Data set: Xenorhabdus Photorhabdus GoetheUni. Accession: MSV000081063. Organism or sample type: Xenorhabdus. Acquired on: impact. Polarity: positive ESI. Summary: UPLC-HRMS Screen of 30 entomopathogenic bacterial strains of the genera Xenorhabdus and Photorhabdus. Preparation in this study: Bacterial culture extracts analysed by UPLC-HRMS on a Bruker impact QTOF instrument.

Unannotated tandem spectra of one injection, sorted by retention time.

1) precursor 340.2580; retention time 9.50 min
strong (>30%): 132.101 324.253
medium (5-30%): 95.084 100.110 109.100 119.084 130.085 137.095 205.100 220.089 278.247 296.260 303.096 325.255

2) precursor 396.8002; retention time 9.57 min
strong (>30%): 142.085 220.168 276.710 326.243 333.251 340.260 396.800
medium (5-30%): 100.110 114.089 196.133 277.211 283.717 327.247 340.761

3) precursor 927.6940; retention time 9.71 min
strong (>30%): 340.259 354.275 453.343 467.359
medium (5-30%): 100.110 210.149 213.159 326.243 341.262 454.347 468.362 580.442 581.446 693.527

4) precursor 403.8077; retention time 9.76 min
strong (>30%): 100.111 114.090 129.101 142.086 188.071 198.220
medium (5-30%): 156.101 160.077 185.163 196.135 199.228 227.175 340.261 354.278

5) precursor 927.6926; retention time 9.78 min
strong (>30%): 326.243 340.259 453.344
medium (5-30%): 100.110 196.133 210.149 213.160 341.262 354.275 439.327 454.346 467.359 566.426 693.527

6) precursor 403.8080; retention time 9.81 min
strong (>30%): 100.111 142.083 227.176 283.716 284.221 290.725 340.260 347.270 403.809
medium (5-30%): 156.101 196.133 210.149 326.243 347.763

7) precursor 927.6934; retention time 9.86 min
strong (>30%): 326.244 340.259 453.343 566.428
medium (5-30%): 100.110 196.133 210.149 213.159 227.176 327.246 341.262 439.328 454.346 567.430

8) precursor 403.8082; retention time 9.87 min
strong (>30%): 100.110 129.100 142.085 227.175 276.706 284.221 326.241 340.261 347.770
medium (5-30%): 105.031 132.102 220.169 340.759 403.810

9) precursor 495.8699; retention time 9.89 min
strong (>30%): 129.100 222.158 357.146
medium (5-30%): 107.084 109.099 114.088 121.099 130.104 142.088 196.133 257.197 326.242 338.306 385.296

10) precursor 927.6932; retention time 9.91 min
strong (>30%): 326.243 340.259 439.328 453.342
medium (5-30%): 196.133 213.160 227.175 327.247 341.262 440.331 454.345 552.411 566.428 679.511

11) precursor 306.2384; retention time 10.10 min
strong (>30%): 306.241
medium (5-30%): 105.069 129.071 129.100 134.092 160.976 212.236 213.241 304.272 304.299
weak (<5%): 96.971 113.057 161.870 196.132

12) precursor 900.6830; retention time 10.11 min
strong (>30%): 326.243 439.327
medium (5-30%): 185.165 196.133 213.160 327.247 440.330 552.410 553.415 665.494
weak (<5%): 441.333 666.500 696.910 697.414

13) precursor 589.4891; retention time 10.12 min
strong (>30%): 306.240 318.240
medium (5-30%): 107.966 116.069 147.115 185.169 221.137 261.158 307.241 320.257 321.257 322.271
weak (<5%): 257.197 387.330

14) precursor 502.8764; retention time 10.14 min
strong (>30%): 129.100 142.085 174.055 213.161 276.710 294.240 326.243 441.279 453.845 488.354 491.031 499.345 499.676 500.356

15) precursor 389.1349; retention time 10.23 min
strong (>30%): 116.055 149.022 188.042 191.086 192.087 203.085 204.088 219.080 220.084 221.087 232.085 266.089 294.085 389.134

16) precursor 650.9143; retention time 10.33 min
strong (>30%): 168.101 239.139 338.207 648.383 648.883
medium (5-30%): 140.105 169.104 215.136 286.177 310.212 311.211 339.212 371.161 649.386

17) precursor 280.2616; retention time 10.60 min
strong (>30%): 149.022 191.085 192.092 220.088
medium (5-30%): 95.084 115.053 193.096 202.078 203.084 204.094 205.100 219.079 221.092 235.110

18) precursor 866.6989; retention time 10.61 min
strong (>30%): 326.243 439.327
medium (5-30%): 196.133 213.159 327.247 440.329 552.411 553.415 665.494
weak (<5%): 142.085 185.164 441.333 666.499

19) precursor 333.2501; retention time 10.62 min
strong (>30%): 274.252 316.263
medium (5-30%): 275.256 317.266
weak (<5%): 97.098 105.068 117.068 131.084 276.257

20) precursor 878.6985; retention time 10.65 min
strong (>30%): 326.244 439.326 552.410
medium (5-30%): 100.111 196.133 213.159 265.969 327.249 340.256 440.328 553.418 665.492 666.525 786.163

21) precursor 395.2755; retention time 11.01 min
strong (>30%): 107.966 114.090 116.069 117.071 119.084 129.102 133.064 135.080 157.081 326.242 395.278
medium (5-30%): 130.064 370.255 373.967

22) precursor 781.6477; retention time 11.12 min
strong (>30%): 326.243 439.328
medium (5-30%): 185.166 196.133 213.159 327.246 440.332 552.412
weak (<5%): 142.085 416.274 553.416

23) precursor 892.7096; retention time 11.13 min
strong (>30%): 326.243 439.328
medium (5-30%): 196.134 213.159 327.247 340.259 440.331 552.411 553.416 665.500
weak (<5%): 142.086 185.164 328.247 666.498

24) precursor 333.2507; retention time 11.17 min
strong (>30%): 176.071 240.269 276.711 292.266
medium (5-30%): 107.966 114.092 142.083 150.130 158.061 177.075 213.164 220.166 280.868 326.247

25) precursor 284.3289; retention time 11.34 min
strong (>30%): 191.085 192.093 203.085 220.088 284.331
medium (5-30%): 190.078 193.097 202.077 204.092 205.099 219.079 221.092 235.110
weak (<5%): 178.077

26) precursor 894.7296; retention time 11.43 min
strong (>30%): 326.243 340.258 453.343
medium (5-30%): 196.133 210.149 213.159 327.246 341.264 439.326 440.330 454.346 566.426 567.431 679.510

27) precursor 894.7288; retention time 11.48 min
strong (>30%): 326.243 439.328
medium (5-30%): 196.133 213.159 327.246 440.330 552.411 553.415 665.495
weak (<5%): 142.084 185.164 340.259 453.344 666.498

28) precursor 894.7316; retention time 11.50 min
strong (>30%): 326.243 439.327
medium (5-30%): 196.133 213.159 327.246 440.331 552.411 553.414 665.496
weak (<5%): 142.085 185.165 227.175 328.250 666.498

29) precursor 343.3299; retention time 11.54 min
strong (>30%): 341.266
medium (5-30%): 107.048 129.986 133.083 143.030 219.015 220.085 240.228 244.211 263.906 273.032 298.309 340.352 341.363

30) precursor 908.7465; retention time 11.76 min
strong (>30%): 326.244 340.259 453.343
medium (5-30%): 196.133 210.149 213.159 227.176 327.247 341.262 439.327 454.345 566.427 567.431 679.514
